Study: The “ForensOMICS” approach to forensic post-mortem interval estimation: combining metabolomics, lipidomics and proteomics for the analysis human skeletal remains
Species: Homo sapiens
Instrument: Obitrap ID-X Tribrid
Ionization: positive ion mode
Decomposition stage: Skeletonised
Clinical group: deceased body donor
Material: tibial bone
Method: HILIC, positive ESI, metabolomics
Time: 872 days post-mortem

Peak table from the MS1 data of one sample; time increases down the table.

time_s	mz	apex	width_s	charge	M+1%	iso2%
108	392.3160	3.0e5	4	-	-	-
108	448.3416	3.0e5	4	-	-	-
108	331.1877	3.0e5	3	-	-	-
108	456.3681	2.9e5	8	-	-	-
108	565.4450	2.8e5	7	-	-	-
108	291.2524	2.7e5	4	-	-	-
108	411.3103	2.7e5	7	-	-	-
108	540.4099	2.7e5	6	-	-	-
108	654.4558	2.7e5	7	-	-	-
108	434.2891	2.6e5	7	-	-	-
108	377.1818	2.6e5	4	-	-	-
108	177.1271	2.6e5	8	-	-	-
108	586.4471	2.4e5	3	-	-	-
108	362.2683	2.4e5	7	-	-	-
108	440.3372	2.4e5	9	-	-	-
108	406.2951	2.2e5	7	-	-	-
108	567.4607	2.1e5	7	-	-	-
108	155.1063	4.8e5	8	-	-	-
108	908.5505	4.8e5	4	-	-	-
108	538.3732	4.8e5	6	-	-	-
108	863.6742	4.4e5	5	-	-	-
108	320.2212	3.6e5	5	-	-	-
108	173.1169	3.3e5	6	-	-	-
108	382.2953	3.2e5	7	-	-	-
108	590.4250	2.9e5	4	-	-	-
108	666.9713	2.8e5	4	-	-	-
108	139.1114	2.6e5	10	-	-	-
108	521.3462	2.4e5	5	-	-	-
108	235.2051	2.0e5	8	-	-	-
108	193.1220	1.8e5	6	-	-	-
109	995.7524	4.7e5	9	-	-	-
109	952.5770	3.6e5	5	-	-	-
109	400.3056	3.5e5	16	-	-	-
109	660.5047	3.4e5	5	-	-	-
109	298.2735	2.9e5	6	-	-	-
109	540.3884	2.7e5	10	-	-	-
109	498.3787	2.7e5	9	-	-	-
109	397.2939	2.5e5	6	-	-	-
109	255.2314	2.4e5	5	-	-	-
109	531.4398	2.2e5	3	-	-	-
